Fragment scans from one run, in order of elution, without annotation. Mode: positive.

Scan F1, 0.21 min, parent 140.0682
140.0681 100
123.0402 1
118.9427 1
118.0348 22
117.9656 4
116.9722 20
116.9660 59
115.9701 1
114.0890 6
100.0243 68
98.9613 1
98.9555 6
82.0139 14
80.9451 16
75.0999 1
74.0966 64
72.9372 1
67.9352 4
58.9982 1
57.9352 6
56.9653 3

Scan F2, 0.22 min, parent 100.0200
95.0189 10
88.0043 3
83.0143 5
82.0139 100
78.0093 3
77.0085 55
59.9990 4
59.9409 9
58.9982 80
58.9538 5
58.9331 5
57.9352 3

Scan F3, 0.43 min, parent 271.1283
271.1310 100
253.1207 19
225.1251 14
170.0814 16
170.0281 9
166.0871 16
156.0772 8
152.0711 19
142.0503 26
130.0866 18
128.0705 41
126.0917 8
126.0553 16
122.0713 8
116.0704 29
114.0552 9
110.0714 40
101.0601 8
96.0446 19
84.0810 87
81.0339 8
70.0655 46

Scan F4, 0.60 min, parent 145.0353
145.0355 2
126.9551 1
126.0912 1
126.0376 2
122.0192 100
121.9662 8
120.9810 1
120.0234 1
118.0653 1
117.0698 3
113.0295 3
104.0085 3
102.9703 5
100.1122 1
100.0216 2
98.0962 6
98.0600 1
97.0075 9
85.0287 1
84.9597 29
84.0805 2
78.9972 3

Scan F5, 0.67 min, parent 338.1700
338.1678 100
232.1075 11
152.0702 7
84.0809 15

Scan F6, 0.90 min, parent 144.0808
144.0808 27
126.9554 1
126.0371 3
122.0191 67
121.9659 7
120.9808 5
120.0235 20
113.0292 1
102.9701 17
102.9483 2
98.0962 5
97.0076 13
84.9598 100
78.9973 1
56.9652 1

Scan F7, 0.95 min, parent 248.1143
248.1134 100
230.1028 8
192.9108 12
185.1324 5
96.9590 5
84.9599 13
84.0811 7
70.0652 8

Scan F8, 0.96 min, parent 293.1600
181.1800 6
112.0869 52
73.8793 6
70.0655 100

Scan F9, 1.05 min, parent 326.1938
326.1964 100
292.1570 4
266.1765 5
262.7103 4
226.1447 18
223.1200 6
213.1244 7
189.1006 4
93.8991 4
70.0657 28
68.0964 4

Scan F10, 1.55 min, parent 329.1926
329.1924 100
151.9917 6
110.0719 8

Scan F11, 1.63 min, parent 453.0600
453.0609 30
408.8024 7
343.7207 6
305.0040 6
282.0281 76
264.0182 100
238.0394 11
173.0542 6
161.9009 5
112.9541 5
98.1238 5

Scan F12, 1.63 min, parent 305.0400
282.0277 88
275.8438 6
273.7156 6
264.0178 100
250.0143 7
243.2559 6
238.0393 23
223.9872 5
216.9944 6
196.8609 7
194.1390 7
76.0951 5
73.9057 5

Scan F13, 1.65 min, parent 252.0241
252.0236 100
233.0921 39
207.0780 11
196.8442 6
51.0660 5

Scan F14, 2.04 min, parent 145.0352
145.0353 2
122.0192 100
121.9663 4
120.9811 1
118.0650 3
117.0700 1
104.0088 1
102.9702 6
97.0076 11
84.9598 32
78.9972 1

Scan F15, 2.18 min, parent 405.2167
405.2173 11
388.6617 1
316.0418 1
288.1387 2
260.1454 1
133.0884 1
132.0841 100
95.9598 1
84.0808 35
70.0661 1
61.0110 2

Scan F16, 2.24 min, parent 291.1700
291.1724 18
274.1074 4
138.0372 3
132.0841 100
84.0809 53

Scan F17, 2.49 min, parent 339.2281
339.2299 100
321.2164 25
277.1993 5
276.1952 95
275.2126 16
258.1848 12
224.7785 3
218.7797 3
210.1491 13
192.1385 13
171.0022 3
162.0579 4
130.0866 12
124.0398 4
110.0709 3
84.0809 47
82.0652 3
80.0494 4
71.0958 2
70.0653 4

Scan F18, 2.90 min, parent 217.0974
217.0980 100
173.0937 6
171.1163 8
157.1016 10
129.0695 8
105.1085 5
105.0696 6
84.0811 7
83.8945 5
70.0654 5

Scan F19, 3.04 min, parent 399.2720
399.2716 100
311.1451 2
305.7274 2
197.0787 3
126.0219 3
121.9819 2
121.0661 2
118.9845 2
116.0704 2
84.0809 4
70.0653 7

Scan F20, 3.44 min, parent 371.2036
371.2036 100
119.0860 3
116.0712 3
110.0714 3
109.1014 3
107.0858 3
105.0695 3
104.1022 3
91.0546 3
88.0858 3
86.0968 4
84.0809 4
81.0699 4
69.0703 3
67.0551 3

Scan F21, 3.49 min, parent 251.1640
251.1622 100
233.1532 53
215.1433 18
205.1581 36
187.1479 41
145.1012 19
135.0805 16
131.0855 38
125.0959 26
121.1011 16
121.0650 22
119.0855 21
109.1008 28
107.0855 21
105.0700 20
95.0854 28
95.0491 32
93.0697 25
91.0543 21
81.0700 29
81.0336 55
67.0546 23

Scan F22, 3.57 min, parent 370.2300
370.2279 100
353.2480 1
352.2115 1
305.1306 1
159.1160 1
133.0322 1
112.9049 1
107.0852 1
70.0652 1

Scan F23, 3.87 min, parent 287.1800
271.1524 9
270.1483 100
269.1894 2
252.1372 1
243.1857 5
241.1942 2
228.1383 20
226.1592 5
224.1436 2
215.1539 2
214.1584 7
200.1433 7
185.1314 1
175.0744 2
168.0805 5
159.0914 2
147.1162 2
145.1015 1
144.0808 2
130.0650 2
109.1013 1
93.0698 2

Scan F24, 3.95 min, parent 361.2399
361.2420 100
344.2243 9
292.1521 8
277.2170 12
267.0808 7
203.1096 8
159.1172 8
138.1628 8
137.0961 10
133.1011 13
131.0883 11
119.0853 14
109.1017 7
107.0856 7
93.0698 14
87.0265 10
83.0858 11
81.0698 11
71.0856 8
67.0546 8
61.0110 11
55.0546 12

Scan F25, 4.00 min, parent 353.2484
337.2510 72
199.1463 46
173.1327 43
161.1326 61
147.1172 81
145.1012 58
135.1170 53
119.0857 44
109.1008 59
107.0852 53
105.0699 80
95.0855 100
93.0701 58
84.0808 84
83.0858 41
81.0701 67
69.0699 42
67.0550 40
66.0143 35

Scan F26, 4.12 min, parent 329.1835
329.1817 100
269.0797 4
209.1336 4
194.0268 8
159.1173 4
148.0733 13
135.1170 3
133.1012 4
131.0847 5
125.0965 4
121.1007 3
107.0851 4
95.0853 5
83.0857 4
81.0701 7
67.0545 5

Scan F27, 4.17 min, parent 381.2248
381.2251 100
363.1777 4
315.2711 3
228.0475 5
169.1051 4
159.1178 4
119.0859 3
109.1010 4
106.9035 3
95.0853 6
84.0809 5
81.0699 5
77.9792 3
72.0809 5
70.0654 3
67.0544 3
53.0240 3

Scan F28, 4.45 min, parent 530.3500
530.3541 100
482.3236 6
236.1502 32
202.1441 12
109.1009 5
75.0714 5
70.0981 5

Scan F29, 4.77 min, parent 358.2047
358.2055 2
353.2006 13
344.0599 2
336.1904 9
335.1888 100
333.1742 3
318.1828 5
317.1784 46
311.2766 17
293.2660 6
254.0524 1
147.1176 2
137.0132 1
121.1008 1
109.1011 2
107.0857 2
95.0858 3
81.0700 2
71.0858 2
67.0546 2
56.9653 2
56.0501 1

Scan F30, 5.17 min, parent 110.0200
97.0094 3
96.0092 9
90.9477 3
88.0042 5
87.0041 100
86.0064 2
81.0700 4
79.0544 1
77.9989 11
72.9373 3
67.0545 11
55.0547 1

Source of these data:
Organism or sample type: Mus musculus
Mass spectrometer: Q Exactive
Preparation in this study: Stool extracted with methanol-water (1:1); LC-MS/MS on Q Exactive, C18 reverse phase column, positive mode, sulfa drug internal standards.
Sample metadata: strain: C57BL/6N; treatment: MV; sleep: ad libitum; time: post stress; extract: methanol-water (1:1); method: C18 reverse phase, positive mode, Q Exactive; material: stool; latitude and longitude as deposited: 42.06 N, 87.67 W
Dataset: ONR Primary - Stool
